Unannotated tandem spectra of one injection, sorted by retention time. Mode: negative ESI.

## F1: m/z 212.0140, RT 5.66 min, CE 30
(92.049,33%);
(136.042,21%);
(141.000,35%);
(146.096,51%);
(148.112,100%);
(156.011,25%)

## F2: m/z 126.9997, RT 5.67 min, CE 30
(76.056,81%);
(79.047,75%);
(90.001,92%);
(90.008,84%);
(91.868,89%);
(95.883,83%);
(96.069,79%);
(96.853,100%);
(99.099,92%);
(108.095,80%);
(111.084,85%);
(114.032,86%);
(117.957,94%);
(119.083,83%);
(124.984,85%)

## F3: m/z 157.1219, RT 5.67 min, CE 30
(75.007,5%);
(92.049,3%);
(93.052,10%);
(96.975,3%);
(97.947,3%);
(98.937,13%);
(113.096,9%);
(113.925,62%);
(157.122,100%)

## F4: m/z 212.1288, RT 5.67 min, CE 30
(92.049,30%);
(134.026,8%);
(136.042,24%);
(141.000,39%);
(146.096,52%);
(148.112,100%);
(156.011,22%)

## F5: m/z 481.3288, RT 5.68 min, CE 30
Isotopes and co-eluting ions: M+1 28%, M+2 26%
(87.308,63%);
(101.471,50%);
(105.768,52%);
(112.594,51%);
(203.043,66%);
(217.477,60%);
(391.231,100%)

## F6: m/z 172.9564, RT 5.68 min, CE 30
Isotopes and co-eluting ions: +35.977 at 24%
(154.946,100%);
(172.956,19%)

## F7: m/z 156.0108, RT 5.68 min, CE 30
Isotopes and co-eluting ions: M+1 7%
(79.980,2%);
(92.049,49%);
(156.011,100%)

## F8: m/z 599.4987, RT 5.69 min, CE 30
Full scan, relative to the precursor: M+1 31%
(72.691,87%);
(79.180,91%);
(87.842,79%);
(89.051,82%);
(90.662,78%);
(134.731,89%);
(203.035,99%);
(539.241,100%)

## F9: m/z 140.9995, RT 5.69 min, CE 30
(70.605,100%);
(97.300,96%);
(137.563,97%)

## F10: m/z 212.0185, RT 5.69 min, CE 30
(92.049,33%);
(134.026,6%);
(136.042,27%);
(141.000,28%);
(146.096,48%);
(148.112,100%);
(156.011,21%)

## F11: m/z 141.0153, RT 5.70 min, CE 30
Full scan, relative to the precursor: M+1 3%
(90.732,100%);
(123.897,96%)

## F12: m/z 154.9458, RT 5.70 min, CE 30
(72.991,3%);
(154.946,100%)

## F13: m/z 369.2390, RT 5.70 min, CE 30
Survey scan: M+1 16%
(70.782,100%);
(78.852,90%);
(99.816,96%);
(109.637,86%)

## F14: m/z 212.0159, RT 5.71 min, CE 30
(92.049,28%);
(136.042,25%);
(141.000,30%);
(146.096,43%);
(148.112,100%);
(156.011,21%)

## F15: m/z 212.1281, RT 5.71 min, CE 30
(92.049,34%);
(134.027,5%);
(136.042,23%);
(141.000,35%);
(146.096,49%);
(148.112,100%);
(156.011,25%)

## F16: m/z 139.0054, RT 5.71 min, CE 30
(80.280,4%);
(96.958,100%);
(139.005,29%)

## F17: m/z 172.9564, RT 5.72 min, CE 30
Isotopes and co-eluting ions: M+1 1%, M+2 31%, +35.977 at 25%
(154.946,100%);
(172.956,19%)

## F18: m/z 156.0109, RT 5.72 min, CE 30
(79.979,4%);
(92.049,49%);
(156.011,100%)

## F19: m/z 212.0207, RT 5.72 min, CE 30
(92.049,29%);
(134.027,6%);
(136.042,28%);
(141.000,34%);
(146.096,50%);
(148.112,100%);
(156.011,22%);
(197.068,6%)

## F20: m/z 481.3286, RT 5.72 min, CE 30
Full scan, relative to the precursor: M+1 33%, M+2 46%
(114.304,22%);
(169.465,24%);
(203.046,26%);
(391.233,100%)

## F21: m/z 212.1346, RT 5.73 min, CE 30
(92.049,31%);
(136.042,23%);
(141.000,34%);
(146.096,53%);
(148.112,100%);
(156.011,18%);
(212.134,7%)

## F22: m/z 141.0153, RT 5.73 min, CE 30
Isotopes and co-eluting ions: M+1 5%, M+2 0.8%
(80.819,97%);
(83.911,99%);
(114.904,100%);
(134.669,94%)

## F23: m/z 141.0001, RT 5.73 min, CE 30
(71.035,78%);
(79.932,74%);
(81.994,82%);
(85.004,66%);
(86.031,74%);
(89.051,86%);
(98.954,100%);
(98.962,81%);
(102.092,89%);
(113.074,73%);
(122.929,91%)

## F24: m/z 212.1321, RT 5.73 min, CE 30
(92.049,31%);
(134.026,6%);
(136.042,29%);
(141.000,38%);
(146.096,51%);
(148.112,100%);
(156.011,26%)

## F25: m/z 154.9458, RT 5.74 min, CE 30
(111.019,1%);
(152.936,1%);
(154.946,100%)

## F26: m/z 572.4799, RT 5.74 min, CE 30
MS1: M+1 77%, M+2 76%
(79.262,58%);
(89.478,52%);
(96.941,52%);
(101.290,58%);
(102.529,65%);
(146.428,79%);
(201.201,100%);
(235.141,67%)

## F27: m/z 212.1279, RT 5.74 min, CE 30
(92.049,31%);
(136.042,23%);
(141.000,35%);
(146.096,53%);
(148.112,100%);
(156.011,21%)

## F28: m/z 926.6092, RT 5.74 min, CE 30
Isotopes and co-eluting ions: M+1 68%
(141.015,100%);
(279.232,4%)

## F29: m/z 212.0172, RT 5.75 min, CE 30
(92.049,31%);
(134.027,7%);
(136.042,24%);
(141.000,34%);
(146.096,45%);
(148.112,100%);
(156.011,19%)

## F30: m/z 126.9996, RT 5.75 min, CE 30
(126.904,100%)

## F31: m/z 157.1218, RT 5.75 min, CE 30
(75.007,4%);
(92.049,3%);
(93.052,4%);
(98.938,13%);
(113.096,4%);
(113.925,60%);
(157.122,100%)

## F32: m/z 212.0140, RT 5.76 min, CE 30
(92.049,33%);
(136.042,25%);
(141.000,36%);
(146.096,49%);
(148.112,100%);
(156.011,22%);
(212.011,7%)

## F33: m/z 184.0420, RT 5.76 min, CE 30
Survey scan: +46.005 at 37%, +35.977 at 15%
(76.968,5%);
(94.979,2%);
(166.032,7%);
(184.042,100%)

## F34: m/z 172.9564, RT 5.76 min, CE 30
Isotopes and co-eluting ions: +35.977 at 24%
(154.946,100%);
(172.956,20%)

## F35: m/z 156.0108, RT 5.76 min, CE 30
(78.972,3%);
(79.980,4%);
(92.049,48%);
(156.011,100%)

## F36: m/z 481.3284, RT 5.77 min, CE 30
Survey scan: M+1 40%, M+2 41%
(91.576,52%);
(180.682,46%);
(274.393,48%);
(379.500,54%);
(391.235,100%);
(417.590,48%)

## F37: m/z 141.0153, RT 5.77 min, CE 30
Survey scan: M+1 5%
(77.673,71%);
(84.834,85%);
(92.684,74%);
(100.860,67%);
(124.076,100%)

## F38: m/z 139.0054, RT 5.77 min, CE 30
(90.519,4%);
(96.959,100%);
(125.101,4%);
(139.006,31%)

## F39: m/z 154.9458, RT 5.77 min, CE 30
(72.991,2%);
(106.906,1%);
(134.973,1%);
(154.946,100%)

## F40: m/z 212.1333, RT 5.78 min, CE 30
(92.049,34%);
(134.026,6%);
(136.042,26%);
(141.000,32%);
(146.096,50%);
(148.112,100%);
(156.011,25%)

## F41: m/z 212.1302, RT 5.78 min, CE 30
(92.049,32%);
(136.042,24%);
(141.000,35%);
(146.096,47%);
(148.112,100%);
(156.011,21%)

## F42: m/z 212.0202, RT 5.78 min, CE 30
(92.049,31%);
(136.042,24%);
(141.000,35%);
(146.096,45%);
(148.112,100%);
(156.011,21%)

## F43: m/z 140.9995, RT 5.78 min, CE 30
(116.094,100%)

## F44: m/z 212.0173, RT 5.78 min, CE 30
(92.049,33%);
(134.027,5%);
(136.042,23%);
(141.000,35%);
(146.096,50%);
(148.112,100%);
(156.011,25%)

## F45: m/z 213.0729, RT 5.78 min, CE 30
(92.049,15%);
(93.052,24%);
(136.042,13%);
(137.045,9%);
(141.000,17%);
(142.003,23%);
(147.099,50%);
(148.111,9%);
(149.115,100%);
(156.011,10%);
(157.014,15%)

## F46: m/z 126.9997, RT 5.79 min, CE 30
(74.301,98%);
(116.298,90%);
(117.051,100%)

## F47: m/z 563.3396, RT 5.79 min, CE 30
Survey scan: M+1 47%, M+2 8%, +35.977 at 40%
(493.261,100%)

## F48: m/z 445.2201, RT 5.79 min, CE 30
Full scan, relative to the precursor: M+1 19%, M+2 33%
(115.856,18%);
(313.253,22%);
(331.267,100%)

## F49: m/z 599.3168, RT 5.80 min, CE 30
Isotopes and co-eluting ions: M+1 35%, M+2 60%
(195.955,15%);
(201.220,18%);
(201.239,19%);
(493.265,100%)

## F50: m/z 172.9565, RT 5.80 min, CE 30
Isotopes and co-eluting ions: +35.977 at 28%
(154.946,100%);
(172.956,19%)

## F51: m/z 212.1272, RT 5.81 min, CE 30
(92.049,31%);
(134.026,5%);
(136.042,22%);
(141.000,35%);
(146.096,48%);
(148.112,100%);
(156.011,20%)

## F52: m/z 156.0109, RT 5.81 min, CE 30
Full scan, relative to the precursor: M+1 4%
(79.980,4%);
(92.049,45%);
(156.011,100%)

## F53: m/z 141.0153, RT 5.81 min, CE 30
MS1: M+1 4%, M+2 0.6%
(96.274,98%);
(100.746,94%);
(105.955,100%)

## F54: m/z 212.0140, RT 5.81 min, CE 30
(92.049,30%);
(136.042,23%);
(141.000,30%);
(146.096,49%);
(148.112,100%);
(156.011,21%)

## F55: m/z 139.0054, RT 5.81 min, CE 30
(96.959,100%);
(139.005,31%)

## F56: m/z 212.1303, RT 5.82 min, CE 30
(92.049,27%);
(134.027,6%);
(136.042,23%);
(141.000,34%);
(146.096,51%);
(148.112,100%);
(156.011,16%)

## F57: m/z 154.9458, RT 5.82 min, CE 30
(72.991,4%);
(73.028,1%);
(92.904,1%);
(128.902,1%);
(154.946,100%)

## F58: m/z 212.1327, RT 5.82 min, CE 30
(92.049,32%);
(134.026,5%);
(136.042,19%);
(141.000,32%);
(146.096,44%);
(148.112,100%);
(156.011,23%)

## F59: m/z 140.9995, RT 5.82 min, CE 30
(80.133,92%);
(90.283,92%);
(94.358,100%)

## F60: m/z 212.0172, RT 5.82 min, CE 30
(92.049,31%);
(134.026,6%);
(136.042,25%);
(141.000,36%);
(146.096,48%);
(148.111,100%);
(156.011,23%)

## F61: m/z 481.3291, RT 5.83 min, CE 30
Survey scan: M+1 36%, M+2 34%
(227.763,80%);
(271.068,96%);
(313.707,85%);
(339.726,89%);
(360.680,75%);
(368.021,87%);
(391.230,88%);
(393.156,100%);
(450.433,85%)

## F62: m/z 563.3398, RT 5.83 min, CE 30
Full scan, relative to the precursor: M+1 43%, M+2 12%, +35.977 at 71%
(493.262,100%)

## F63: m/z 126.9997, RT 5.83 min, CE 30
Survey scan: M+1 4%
(76.054,88%);
(84.895,87%);
(95.086,74%);
(100.113,100%);
(108.992,83%);
(118.910,78%);
(123.957,84%)

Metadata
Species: Homo sapiens
MS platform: Thermo Q Exactive Plus Orbitrap
Material: jejunum lumen supernatant
Method: CSH, negative mode
Time: time point 17
This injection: factor: Time point 17
Title: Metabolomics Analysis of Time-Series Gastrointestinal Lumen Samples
